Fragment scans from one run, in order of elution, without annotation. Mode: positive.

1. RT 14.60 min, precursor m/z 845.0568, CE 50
{"mz": [110.0709,134.8670,154.0948,282.8701,346.7094,653.4528,672.8427], "ab": [100,28,29,34,30,39,31]}

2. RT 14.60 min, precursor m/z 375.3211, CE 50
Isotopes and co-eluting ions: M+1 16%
{"mz": [171.3458,262.8398], "ab": [96,100]}

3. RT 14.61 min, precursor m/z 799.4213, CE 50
{"mz": [511.7380], "ab": [100]}

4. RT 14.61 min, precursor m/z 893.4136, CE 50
{"mz": [488.1023,493.5219,502.5184,509.3735,527.4284,556.2429,567.3390,633.4565,650.0283,671.7711,749.4730,756.2148,859.9495], "ab": [74,75,100,77,81,90,99,93,100,98,79,93,94]}

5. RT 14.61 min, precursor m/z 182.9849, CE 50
{"mz": [69.0546,78.0321,92.2907,113.2005,133.4887], "ab": [98,100,90,93,98]}

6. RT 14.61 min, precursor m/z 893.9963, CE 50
{"mz": [110.0712,120.0810,129.1020,397.3139], "ab": [100,28,23,16]}

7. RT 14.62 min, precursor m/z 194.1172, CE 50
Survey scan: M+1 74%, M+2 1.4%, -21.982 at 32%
{"mz": [58.0653,107.0497,135.0442,143.8943,194.1176], "ab": [24,24,100,8,50]}

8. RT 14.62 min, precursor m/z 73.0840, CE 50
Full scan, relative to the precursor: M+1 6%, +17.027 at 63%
{"mz": [45.1571,53.9085,59.3329,73.0840], "ab": [5,5,5,100]}

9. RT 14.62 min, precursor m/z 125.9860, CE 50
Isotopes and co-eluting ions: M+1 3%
{"mz": [52.0059,84.9597,108.0444], "ab": [44,70,100]}

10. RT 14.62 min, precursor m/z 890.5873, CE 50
{"mz": [803.4672,879.0937], "ab": [76,100]}

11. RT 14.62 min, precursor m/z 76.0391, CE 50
{"mz": [43.0676,72.8482,76.0394], "ab": [62,84,100]}

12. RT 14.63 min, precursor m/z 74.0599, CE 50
{"mz": [46.0651,74.0602], "ab": [100,10]}

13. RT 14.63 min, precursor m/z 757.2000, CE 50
{"mz": [84.0810,86.0962,90.0053,108.8442,110.0713,120.0809,129.1029,716.3091], "ab": [69,51,35,37,100,37,34,39]}

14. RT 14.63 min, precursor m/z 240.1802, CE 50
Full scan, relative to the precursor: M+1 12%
{"mz": [105.9289,135.8749,173.2644,184.7870,189.3852,228.4371], "ab": [72,86,79,75,80,100]}

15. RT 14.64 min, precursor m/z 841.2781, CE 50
{"mz": [609.9302,654.3691,838.2227], "ab": [83,91,100]}

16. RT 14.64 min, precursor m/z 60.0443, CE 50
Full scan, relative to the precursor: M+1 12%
{"mz": [42.0338,43.0178,43.9452,60.0444], "ab": [3,36,1,100]}

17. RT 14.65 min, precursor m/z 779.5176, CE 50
{"mz": [404.3557,420.9385,451.2644,469.4433,537.2509,550.9790,563.0272,564.8121,597.4274,638.5809,676.6786,696.8543,743.6359,751.2381,763.7070], "ab": [93,89,85,93,97,91,78,84,85,80,77,84,100,83,85]}

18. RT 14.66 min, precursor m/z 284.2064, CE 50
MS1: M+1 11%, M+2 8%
{"mz": [56.7079,65.4566,125.9778,176.9534,228.4304], "ab": [53,59,59,56,100]}

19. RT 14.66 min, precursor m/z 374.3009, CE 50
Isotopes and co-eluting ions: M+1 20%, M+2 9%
{"mz": [68.9201,173.0283,177.8458,293.8836], "ab": [92,100,84,90]}

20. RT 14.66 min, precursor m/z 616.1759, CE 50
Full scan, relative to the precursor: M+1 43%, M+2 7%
{"mz": [497.1406,498.1531,557.1660,616.1729], "ab": [33,71,52,100]}

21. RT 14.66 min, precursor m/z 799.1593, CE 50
{"mz": [432.9493,503.4453,775.5508], "ab": [86,81,100]}

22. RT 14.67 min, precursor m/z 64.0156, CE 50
{"mz": [40.1853,50.5979], "ab": [97,100]}

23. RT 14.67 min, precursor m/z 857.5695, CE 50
{"mz": [472.1695], "ab": [100]}

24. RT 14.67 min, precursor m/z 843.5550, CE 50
{"mz": [1589.8411,2028.7919,4427.8091], "ab": [84,96,100]}

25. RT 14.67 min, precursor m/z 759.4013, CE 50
{"mz": [780.9154,1516.4447,1775.0348,2032.1925], "ab": [86,100,89,88]}

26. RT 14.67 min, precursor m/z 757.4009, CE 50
{"mz": [84.0806,86.0962,110.0715,129.1027,345.6961,728.5624], "ab": [98,86,100,37,34,38]}

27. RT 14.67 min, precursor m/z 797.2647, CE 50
{"mz": [468.0831,636.3829,797.2667], "ab": [67,76,100]}

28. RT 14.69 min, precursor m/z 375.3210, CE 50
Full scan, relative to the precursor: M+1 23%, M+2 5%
{"mz": [79.3157,89.2184,105.1949,146.4372,165.6119,166.2506,194.2484,270.3835,330.8885], "ab": [87,76,100,84,89,88,84,84,94]}

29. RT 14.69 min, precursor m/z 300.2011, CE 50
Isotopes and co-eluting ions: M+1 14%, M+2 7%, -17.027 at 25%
{"mz": [56.5371,91.2182,100.3598,109.9757,211.8071,225.5673], "ab": [72,100,85,86,76,82]}

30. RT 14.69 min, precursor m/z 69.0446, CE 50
{"mz": [46.4395,49.0255,58.9400,69.0447], "ab": [12,10,10,100]}

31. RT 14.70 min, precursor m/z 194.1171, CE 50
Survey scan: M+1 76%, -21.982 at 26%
{"mz": [58.0652,107.0493,135.0440,194.1174], "ab": [23,20,100,52]}

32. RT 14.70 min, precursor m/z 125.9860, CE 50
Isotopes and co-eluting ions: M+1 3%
{"mz": [48.0429,50.9479,52.0537,108.0443,124.0646], "ab": [56,63,49,100,48]}

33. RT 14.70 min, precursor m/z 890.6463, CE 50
{"mz": [890.7722,1028.9734,1050.7369,1102.2877,1311.7386,1946.5897,4949.3652,5378.9492], "ab": [74,66,70,66,97,67,100,77]}

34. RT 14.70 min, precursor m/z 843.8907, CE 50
{"mz": [843.6282,843.8328], "ab": [100,89]}

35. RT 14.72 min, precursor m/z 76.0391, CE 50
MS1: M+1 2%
{"mz": [54.8783,65.4908,76.0393], "ab": [53,52,100]}

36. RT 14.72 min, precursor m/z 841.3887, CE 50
{"mz": [512.3066,839.7385], "ab": [65,100]}

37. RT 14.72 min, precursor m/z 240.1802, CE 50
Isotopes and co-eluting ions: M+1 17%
{"mz": [50.5112,68.1331,71.2655,83.8171,89.4574,97.4742,141.3516,186.7928], "ab": [100,83,92,95,98,88,91,96]}

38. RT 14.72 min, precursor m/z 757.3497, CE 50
{"mz": [84.0809,86.0967,110.0717,156.9780,461.9224,726.6219], "ab": [74,87,100,33,41,47]}

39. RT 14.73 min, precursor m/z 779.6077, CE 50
{"mz": [415.8149,436.8175,436.8925,453.4930,455.0792,503.2339,503.3327,602.0070,618.3177,646.7974,657.8430,690.7594,706.8884,752.7266], "ab": [75,90,73,83,72,88,84,75,82,67,87,78,100,79]}

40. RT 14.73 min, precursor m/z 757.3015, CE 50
{"mz": [84.0804,86.0966,110.0714,254.9565], "ab": [44,41,100,25]}

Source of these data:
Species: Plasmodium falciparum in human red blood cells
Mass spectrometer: Thermo Orbitrap Exploris 240
Strain: PfD7-GFP
Time: 12 h
Health: infected
Dose: 41 µM
Material: red blood cells
Sample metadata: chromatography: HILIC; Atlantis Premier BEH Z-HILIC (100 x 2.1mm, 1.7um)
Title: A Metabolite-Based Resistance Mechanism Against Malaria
